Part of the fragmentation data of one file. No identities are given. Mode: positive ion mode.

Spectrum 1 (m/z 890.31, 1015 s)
|Peak m/z|Int. [%]|
|-----|-----|
|427.18|5|
|649.36|5|
|688.36|20|
|724.27|22|
|726.55|6|
|727.46|10|
|746.73|5|
|756.36|6|
|768.64|5|
|769.36|5|
|792.45|5|
|817.19|22|
|829.59|12|
|830.42|12|
|845.31|33|
|845.87|11|
|846.50|10|
|847.64|7|
|850.50|12|
|859.26|44|
|861.82|6|
|867.18|5|
|870.58|45|
|871.38|100|
|872.15|67|
|872.67|13|
|873.41|27|
|876.68|13|
|877.18|7|

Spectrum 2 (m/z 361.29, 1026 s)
|Peak m/z|Int. [%]|
|-----|-----|
|115.99|2|
|117.89|2|
|213.08|3|
|213.90|6|
|216.96|45|
|218.09|4|
|229.23|2|
|244.13|2|
|245.03|100|
|246.14|11|
|317.24|3|
|325.05|6|
|342.11|6|
|343.16|10|
|344.16|2|

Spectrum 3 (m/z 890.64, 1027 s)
|Peak m/z|Int. [%]|
|-----|-----|
|547.95|10|
|618.45|5|
|629.73|4|
|707.73|4|
|746.55|5|
|755.72|18|
|776.54|8|
|782.09|4|
|790.55|5|
|827.68|10|
|832.73|4|
|846.32|10|
|847.54|19|
|848.36|20|
|854.41|11|
|861.45|4|
|871.57|40|
|872.61|100|
|873.77|23|

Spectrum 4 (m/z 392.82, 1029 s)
|Peak m/z|Int. [%]|
|-----|-----|
|160.10|5|
|161.09|12|
|174.13|4|
|175.11|27|
|226.16|6|
|230.20|18|
|238.12|22|
|239.14|17|
|240.13|5|
|252.18|40|
|253.18|20|
|266.13|5|
|278.20|7|
|279.16|4|
|280.25|7|
|281.16|10|
|282.16|4|
|292.15|9|
|293.20|5|
|294.22|8|
|295.17|42|
|296.20|9|
|306.24|9|
|307.24|4|
|309.18|5|
|320.23|9|
|321.21|6|
|334.24|9|
|335.25|4|
|348.27|5|
|360.29|16|
|361.29|7|
|375.32|14|
|376.35|7|
|377.25|100|
|378.23|26|

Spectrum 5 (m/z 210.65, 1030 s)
|Peak m/z|Int. [%]|
|-----|-----|
|83.90|2|
|94.93|3|
|98.08|4|
|109.92|79|
|122.08|2|
|124.07|5|
|125.98|3|
|138.02|4|
|140.11|5|
|149.98|5|
|164.08|4|
|166.13|3|
|169.05|3|
|182.12|14|
|183.05|12|
|192.06|100|
|193.13|10|

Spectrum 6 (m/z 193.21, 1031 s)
|Peak m/z|Int. [%]|
|-----|-----|
|83.87|3|
|94.88|52|
|95.90|7|
|98.03|7|
|120.92|2|
|122.07|19|
|132.95|3|
|133.99|35|
|135.03|6|
|136.04|9|
|146.04|3|
|147.04|3|
|148.11|5|
|149.13|19|
|150.12|25|
|151.09|6|
|163.08|6|
|163.94|100|
|165.15|7|
|166.18|3|
|174.03|69|
|175.15|10|

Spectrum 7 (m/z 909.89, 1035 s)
|Peak m/z|Int. [%]|
|-----|-----|
|591.45|4|
|655.82|3|
|700.64|3|
|735.45|4|
|745.55|4|
|779.31|10|
|780.31|21|
|792.27|3|
|809.91|3|
|816.91|4|
|840.68|10|
|852.27|5|
|864.33|19|
|865.46|15|
|873.18|4|
|873.96|9|
|874.77|7|
|880.50|10|
|881.49|9|
|890.47|100|
|891.51|51|
|892.54|14|
|895.36|4|

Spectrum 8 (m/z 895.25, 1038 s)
|Peak m/z|Int. [%]|
|-----|-----|
|440.27|5|
|533.41|12|
|537.09|5|
|734.09|6|
|747.45|5|
|760.82|6|
|765.55|6|
|773.27|6|
|781.40|34|
|787.91|6|
|794.64|5|
|796.26|36|
|797.31|13|
|829.58|15|
|833.73|5|
|835.32|17|
|835.91|5|
|836.59|11|
|837.64|6|
|847.60|13|
|849.68|12|
|850.64|5|
|851.51|13|
|852.45|5|
|872.78|13|
|875.34|40|
|876.40|100|
|877.41|46|
|878.32|20|

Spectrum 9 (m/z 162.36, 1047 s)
|Peak m/z|Int. [%]|
|-----|-----|
|59.88|100|
|83.99|4|
|89.99|5|
|101.92|28|
|102.88|86|
|111.99|12|
|114.96|4|
|115.98|3|
|117.98|4|
|120.00|2|
|121.00|2|
|126.04|6|
|129.02|7|
|130.07|24|
|131.03|2|
|133.00|12|
|134.00|3|
|135.05|6|
|142.97|13|
|143.95|72|
|145.10|9|

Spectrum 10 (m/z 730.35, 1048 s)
|Peak m/z|Int. [%]|
|-----|-----|
|283.10|4|
|305.31|5|
|319.16|100|
|320.32|11|
|329.30|3|
|383.32|3|
|385.36|2|
|401.21|52|
|402.30|11|
|411.29|80|
|412.28|20|
|413.41|4|
|425.39|4|
|484.35|2|
|513.25|7|
|519.29|44|
|520.40|11|
|529.37|53|
|530.45|18|
|531.61|4|
|547.28|5|
|549.10|2|
|583.34|3|
|585.08|2|
|610.17|3|
|611.35|79|
|612.43|19|
|613.35|5|
|615.24|2|
|625.44|6|
|711.39|14|
|712.40|13|
|713.40|5|

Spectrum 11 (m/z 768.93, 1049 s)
|Peak m/z|Int. [%]|
|-----|-----|
|407.32|4|
|409.39|3|
|425.38|5|
|451.31|4|
|454.25|12|
|468.15|7|
|469.29|8|
|485.56|6|
|525.46|3|
|537.37|8|
|550.41|3|
|551.37|7|
|554.29|14|
|567.45|14|
|568.34|88|
|569.31|5|
|585.48|2|
|621.53|7|
|622.47|12|
|649.39|21|
|650.35|99|
|651.42|28|
|652.41|9|
|667.41|15|
|668.35|35|
|685.42|3|
|715.55|4|
|720.54|4|
|722.51|4|
|724.55|3|
|732.47|8|
|733.46|20|
|749.55|14|
|750.44|59|
|751.39|100|
|752.38|6|

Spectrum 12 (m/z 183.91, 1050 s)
|Peak m/z|Int. [%]|
|-----|-----|
|85.93|2|
|96.98|3|
|111.98|2|
|122.96|4|
|124.93|15|
|136.00|3|
|137.08|14|
|138.08|13|
|140.03|2|
|152.99|2|
|155.10|4|
|156.07|3|
|162.37|2|
|164.98|34|
|165.93|100|
|167.03|10|
|171.39|2|
|174.76|3|

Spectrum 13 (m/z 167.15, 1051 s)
|Peak m/z|Int. [%]|
|-----|-----|
|120.03|19|
|120.95|3|
|122.98|5|
|124.01|8|
|124.78|3|
|138.08|17|
|146.83|4|
|147.92|100|
|148.97|20|

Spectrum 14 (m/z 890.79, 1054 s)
|Peak m/z|Int. [%]|
|-----|-----|
|469.36|5|
|532.55|5|
|545.36|5|
|604.45|5|
|634.69|12|
|652.09|5|
|709.27|5|
|726.18|5|
|743.18|4|
|752.41|11|
|768.50|10|
|769.45|4|
|770.57|28|
|774.45|4|
|790.42|11|
|792.23|24|
|829.58|11|
|830.23|12|
|832.46|27|
|845.10|39|
|846.50|13|
|852.09|4|
|852.87|12|
|857.80|25|
|858.85|15|
|861.68|9|
|864.41|10|
|871.42|100|
|872.04|14|
|872.65|90|
|873.55|23|
|874.55|5|
|876.86|13|
|881.27|7|

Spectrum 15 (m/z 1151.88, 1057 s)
|Peak m/z|Int. [%]|
|-----|-----|
|769.38|4|
|792.46|3|
|852.44|4|
|1008.47|27|
|1009.47|17|
|1034.41|100|
|1035.36|54|
|1061.44|6|
|1062.56|3|
|1094.48|5|
|1095.54|3|
|1115.43|19|
|1116.42|10|
|1133.43|4|
|1134.30|13|
|1135.36|4|

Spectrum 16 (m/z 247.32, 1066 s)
|Peak m/z|Int. [%]|
|-----|-----|
|83.98|7|
|116.00|13|
|118.03|70|
|120.02|6|
|120.99|17|
|129.04|35|
|130.08|8|
|133.04|19|
|135.04|9|
|136.06|6|
|147.04|15|
|147.99|7|
|150.08|23|
|156.04|16|
|164.05|6|
|175.11|13|
|176.12|19|
|178.09|13|
|181.05|11|
|182.15|10|
|187.01|13|
|192.19|7|
|199.93|7|
|201.13|11|
|202.05|36|
|203.19|15|
|204.16|18|
|206.11|6|
|216.99|7|
|218.15|25|
|219.13|33|
|220.16|20|
|228.09|59|
|229.11|100|
|230.06|58|
|230.99|32|

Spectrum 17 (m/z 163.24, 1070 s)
|Peak m/z|Int. [%]|
|-----|-----|
|59.89|100|
|60.97|3|
|84.98|4|
|101.94|25|
|102.89|83|
|103.95|2|
|111.90|7|
|117.96|2|
|119.93|5|
|121.00|3|
|126.00|6|
|127.95|3|
|130.01|9|
|135.02|5|
|144.03|22|
|144.98|18|
|145.93|22|

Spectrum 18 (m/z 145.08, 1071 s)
|Peak m/z|Int. [%]|
|-----|-----|
|83.92|54|
|85.05|50|
|97.00|4|
|97.88|100|
|98.77|9|
|112.11|62|
|113.86|10|
|116.05|33|
|126.04|10|
|127.09|16|
|128.08|26|

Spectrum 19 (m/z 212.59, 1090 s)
|Peak m/z|Int. [%]|
|-----|-----|
|83.85|3|
|110.08|4|
|133.84|3|
|140.99|19|
|150.91|2|
|151.86|12|
|153.04|3|
|155.09|2|
|166.00|10|
|167.13|4|
|169.00|6|
|177.19|6|
|180.00|8|
|181.09|4|
|182.10|2|
|184.05|13|
|184.81|2|
|189.00|4|
|191.40|2|
|192.07|9|
|194.09|36|
|194.96|100|
|195.96|20|
|203.72|3|

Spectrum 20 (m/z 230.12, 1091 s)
|Peak m/z|Int. [%]|
|-----|-----|
|69.95|14|
|113.96|33|
|114.99|2|
|115.88|41|
|129.00|3|
|130.02|8|
|139.10|6|
|159.07|10|
|166.15|9|
|167.80|22|
|168.96|4|
|170.00|4|
|172.05|5|
|181.08|15|
|183.07|15|
|184.15|5|
|186.07|17|
|194.24|6|
|197.07|4|
|199.08|2|
|206.19|3|
|210.99|100|
|212.04|74|
|213.04|28|
|214.10|2|
|215.01|3|

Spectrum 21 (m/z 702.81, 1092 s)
|Peak m/z|Int. [%]|
|-----|-----|
|254.13|14|
|388.87|20|
|407.77|28|
|408.40|19|
|479.09|58|
|520.34|16|
|628.32|16|
|657.45|100|
|658.40|45|
|676.78|15|
|680.96|23|
|684.18|47|
|685.08|99|
|688.83|38|

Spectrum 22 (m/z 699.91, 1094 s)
|Peak m/z|Int. [%]|
|-----|-----|
|329.56|17|
|403.69|14|
|435.41|22|
|486.00|15|
|551.41|8|
|552.56|100|
|561.09|17|
|569.49|8|
|616.78|8|
|624.22|9|
|643.41|10|
|654.44|13|
|680.41|44|
|681.52|53|
|689.77|8|

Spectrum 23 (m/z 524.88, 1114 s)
|Peak m/z|Int. [%]|
|-----|-----|
|188.13|17|
|202.23|18|
|244.19|24|
|256.34|20|
|258.23|18|
|270.30|26|
|272.32|22|
|284.31|23|
|286.28|34|
|298.24|25|
|300.37|38|
|312.40|23|
|326.31|18|
|327.40|22|
|328.28|27|
|356.33|43|
|357.47|19|
|368.44|17|
|370.43|25|
|382.41|29|
|398.54|20|
|412.55|16|
|424.47|23|
|426.52|18|
|439.45|20|
|466.39|24|
|468.51|18|
|479.48|26|
|491.46|31|
|492.42|43|
|493.41|93|
|505.35|36|
|505.88|26|
|506.48|54|
|507.39|100|
|508.49|26|

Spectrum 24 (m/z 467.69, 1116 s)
|Peak m/z|Int. [%]|
|-----|-----|
|200.12|35|
|214.23|44|
|216.16|34|
|228.19|62|
|230.21|37|
|240.27|52|
|242.27|59|
|256.28|67|
|258.31|40|
|268.27|55|
|270.33|68|
|282.15|55|
|284.34|52|
|296.31|45|
|298.33|46|
|310.34|51|
|312.36|50|
|324.28|54|
|326.37|73|
|338.36|40|
|352.44|36|
|354.43|54|
|366.30|44|
|368.36|59|
|380.53|40|
|382.39|47|
|394.37|59|
|396.46|45|
|408.44|41|
|410.33|47|
|422.43|49|
|424.54|39|
|436.42|53|
|448.42|100|
|449.54|51|
|450.59|59|

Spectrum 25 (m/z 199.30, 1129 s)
|Peak m/z|Int. [%]|
|-----|-----|
|105.02|5|
|108.99|3|
|137.92|17|
|153.07|5|
|154.03|36|
|154.96|17|
|156.04|3|
|162.82|10|
|163.91|5|
|169.98|5|
|179.94|45|
|180.94|100|
|181.93|18|
|183.02|39|
|191.06|3|

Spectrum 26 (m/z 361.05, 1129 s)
|Peak m/z|Int. [%]|
|-----|-----|
|117.97|6|
|202.92|2|
|213.21|5|
|214.10|7|
|215.27|2|
|217.01|59|
|218.07|9|
|229.05|6|
|230.10|3|
|243.19|2|
|244.18|4|
|244.99|100|
|246.04|17|
|299.89|2|
|314.23|2|
|316.97|3|
|324.87|5|
|330.14|3|
|342.15|4|
|343.14|16|
|344.20|2|

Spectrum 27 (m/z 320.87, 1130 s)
|Peak m/z|Int. [%]|
|-----|-----|
|139.93|100|
|202.96|16|
|260.13|4|
|261.12|8|
|302.16|9|
|303.10|19|
|304.21|6|

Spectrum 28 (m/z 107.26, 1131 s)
|Peak m/z|Int. [%]|
|-----|-----|
|59.97|100|
|60.86|24|
|78.90|13|
|88.03|21|
|88.91|3|

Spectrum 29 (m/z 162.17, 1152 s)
|Peak m/z|Int. [%]|
|-----|-----|
|59.86|100|
|84.00|8|
|84.91|4|
|89.95|7|
|101.96|29|
|102.84|82|
|111.98|12|
|115.06|6|
|115.87|2|
|119.01|2|
|119.98|3|
|126.07|5|
|129.02|10|
|129.94|42|
|133.09|9|
|134.98|2|
|142.94|18|
|143.96|98|
|144.97|8|

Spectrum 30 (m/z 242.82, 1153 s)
|Peak m/z|Int. [%]|
|-----|-----|
|129.09|6|
|130.06|2|
|153.01|3|
|198.19|3|
|209.07|3|
|224.12|11|
|225.08|100|
|226.08|39|

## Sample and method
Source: Streptomyces coelicolor
Mass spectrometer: LTQ FT
Study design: Streptomyces coelicolor colonies on agar were analysed by nanoDESI-MS to test the effect of an actinobacterial signaling metabolite (HYM) compared with untreated controls. Colonies were sampled over several days in polar and non-polar modes.
Preparation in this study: nanoDESI-MS directly from colonies on agar; polar and non-polar extraction solvents; LTQ FT instrument.
Sample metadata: material: colony on agar; treatment: HYM signaling metabolite; time: day 2; method: nanoDESI-MS non-polar
Data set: Streptomyces coelicolor vs. bacterial signaling molecules
